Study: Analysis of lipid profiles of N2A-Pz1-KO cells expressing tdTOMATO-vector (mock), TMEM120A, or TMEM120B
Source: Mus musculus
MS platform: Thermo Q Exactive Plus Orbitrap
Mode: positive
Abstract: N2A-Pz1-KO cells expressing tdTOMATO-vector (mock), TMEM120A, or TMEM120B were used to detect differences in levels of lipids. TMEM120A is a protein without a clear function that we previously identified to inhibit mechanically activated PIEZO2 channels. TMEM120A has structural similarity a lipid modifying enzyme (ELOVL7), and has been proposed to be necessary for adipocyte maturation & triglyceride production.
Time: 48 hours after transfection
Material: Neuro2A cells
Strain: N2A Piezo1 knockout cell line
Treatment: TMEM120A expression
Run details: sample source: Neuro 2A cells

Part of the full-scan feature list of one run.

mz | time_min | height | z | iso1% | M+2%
565.910 | 15.52 | 9.5e5 | - | - | -
686.665 | 15.55 | 2.6e6 | 1 | 44 | 11
928.772 | 15.55 | 1.7e6 | 1 | 60 | -
698.665 | 15.57 | 3.7e6 | 1 | 47 | -
639.628 | 15.57 | 1.3e6 | 1 | 46 | 11
724.681 | 15.58 | 2.6e6 | 1 | 48 | 11
954.787 | 15.61 | 9.1e5 | 1 | 59 | -
656.655 | 15.62 | 1.9e6 | 1 | 43 | 11
682.670 | 15.64 | 1.2e6 | - | - | -
690.581 | 15.65 | 1.4e6 | - | - | -
812.654 | 15.66 | 1.1e7 | 1 | 61 | 19
795.628 | 15.66 | 1.2e6 | - | - | -
817.609 | 15.66 | 1.2e6 | 1 | 58 | -
598.576 | 15.67 | 1.9e6 | 1 | 41 | -
840.685 | 15.68 | 9.1e5 | 1 | 66 | 16
854.743 | 15.69 | 9.2e5 | 1 | 53 | 16
956.803 | 15.79 | 1.1e6 | 1 | 66 | 20
877.782 | 15.81 | 9.0e5 | 1 | 60 | 17
726.696 | 15.82 | 1.7e6 | 1 | 49 | -
740.675 | 15.82 | 1.4e6 | 1 | 53 | 13
982.818 | 15.83 | 1.0e6 | 1 | 64 | -
766.691 | 15.87 | 1.8e6 | 1 | 51 | 12
556.566 | 15.94 | 1.7e7 | 1 | 40 | 8
792.706 | 15.94 | 1.2e6 | 1 | 58 | 13
539.539 | 15.94 | 2.4e6 | 1 | 39 | 9
561.521 | 15.95 | 1.7e6 | 1 | 41 | 8
582.581 | 15.96 | 8.3e6 | 1 | 42 | 7
608.597 | 16.01 | 1.6e6 | 1 | 43 | -
768.706 | 16.08 | 4.3e6 | 1 | 51 | 14
570.581 | 16.09 | 1.2e6 | - | - | -
880.716 | 16.11 | 1.7e6 | 1 | 66 | 21
794.722 | 16.13 | 6.1e6 | 1 | 55 | 15
694.612 | 16.17 | 2.1e6 | 1 | 54 | -
820.737 | 16.22 | 3.8e6 | 1 | 58 | -
568.574 | 16.27 | 1.1e6 | - | - | -
584.597 | 16.29 | 2.5e7 | 1 | 41 | 9
846.753 | 16.29 | 1.4e6 | - | - | -
612.628 | 16.29 | 1.0e6 | 1 | 48 | 10
567.570 | 16.30 | 2.8e6 | - | - | -
589.552 | 16.30 | 2.3e6 | 1 | 42 | 9
808.738 | 16.30 | 1.1e6 | 1 | 58 | -
610.612 | 16.32 | 4.5e6 | 1 | 43 | -
796.738 | 16.38 | 8.4e6 | 1 | 56 | 16
834.752 | 16.41 | 2.2e6 | 1 | 58 | 14
829.797 | 16.43 | 2.7e7 | 1 | 55 | 16
857.828 | 16.43 | 1.5e6 | 1 | 62 | 19
913.890 | 16.43 | 1.5e6 | 1 | 61 | 23
899.875 | 16.43 | 1.4e6 | 1 | 61 | 21
828.791 | 16.44 | 1.8e6 | - | - | -
822.753 | 16.45 | 1.4e7 | 1 | 56 | 16
723.661 | 16.49 | 4.7e6 | 1 | 48 | 13
716.618 | 16.49 | 1.8e6 | 1 | 49 | 13
848.768 | 16.51 | 9.7e6 | 1 | 60 | -
754.727 | 16.56 | 1.9e6 | - | - | -
874.784 | 16.57 | 3.4e6 | 1 | 63 | -
755.730 | 16.58 | 1.0e6 | - | - | -
780.743 | 16.64 | 2.3e6 | 1 | 55 | 14
836.769 | 16.64 | 1.3e6 | 1 | 61 | -
612.628 | 16.66 | 9.3e6 | 1 | 45 | 10
617.583 | 16.66 | 1.0e6 | 1 | 40 | 11
806.758 | 16.70 | 9.0e5 | 1 | 58 | -
900.800 | 16.70 | 1.1e6 | 1 | 62 | -
829.724 | 16.71 | 1.0e6 | 1 | 58 | -
688.601 | 16.72 | 9.0e5 | 1 | 51 | -
824.769 | 16.75 | 1.3e7 | 1 | 58 | 17
855.739 | 16.77 | 1.6e6 | 1 | 59 | -
850.784 | 16.79 | 2.1e7 | 1 | 60 | 18
920.862 | 16.80 | 1.1e6 | - | - | -
934.878 | 16.81 | 9.8e5 | 1 | 66 | 21
877.803 | 16.83 | 9.3e6 | 1 | 33 | -
876.800 | 16.86 | 1.5e7 | - | - | -
881.755 | 16.86 | 1.2e6 | 1 | 62 | 21
664.602 | 16.88 | 1.1e6 | - | - | -
715.620 | 16.89 | 9.8e5 | - | - | -
902.815 | 16.91 | 5.0e6 | 1 | 65 | -
714.617 | 16.91 | 1.8e6 | - | - | -
782.758 | 16.94 | 6.9e6 | 1 | 56 | 15
864.800 | 16.98 | 1.1e6 | 1 | 63 | -
808.774 | 16.99 | 1.0e7 | 1 | 56 | 17
690.617 | 17.01 | 9.5e6 | 1 | 51 | -
813.729 | 17.01 | 1.1e6 | - | - | -
695.572 | 17.02 | 9.5e5 | - | - | -
834.790 | 17.04 | 4.5e6 | 1 | 60 | -
640.602 | 17.05 | 3.0e6 | 1 | 45 | 11
645.557 | 17.06 | 9.0e5 | 1 | 44 | 12
369.351 | 17.07 | 2.2e7 | 1 | 31 | 4
852.800 | 17.12 | 1.1e7 | 1 | 59 | 18
860.805 | 17.14 | 9.4e5 | 1 | 64 | -
878.816 | 17.16 | 1.6e7 | 1 | 62 | 20
666.617 | 17.17 | 7.8e6 | 1 | 49 | 12
883.771 | 17.17 | 1.3e6 | - | - | -
904.831 | 17.21 | 1.0e7 | 1 | 65 | 23
692.633 | 17.25 | 1.3e6 | 1 | 52 | -
930.847 | 17.28 | 2.2e6 | - | - | -
931.850 | 17.30 | 1.5e6 | - | - | -
815.745 | 17.32 | 1.4e6 | - | - | -
880.867 | 17.32 | 1.2e6 | 1 | 62 | 20
793.763 | 17.33 | 9.5e5 | 1 | 61 | 18
810.790 | 17.34 | 1.3e7 | 1 | 57 | 17
537.523 | 17.34 | 2.2e6 | 1 | 41 | 8
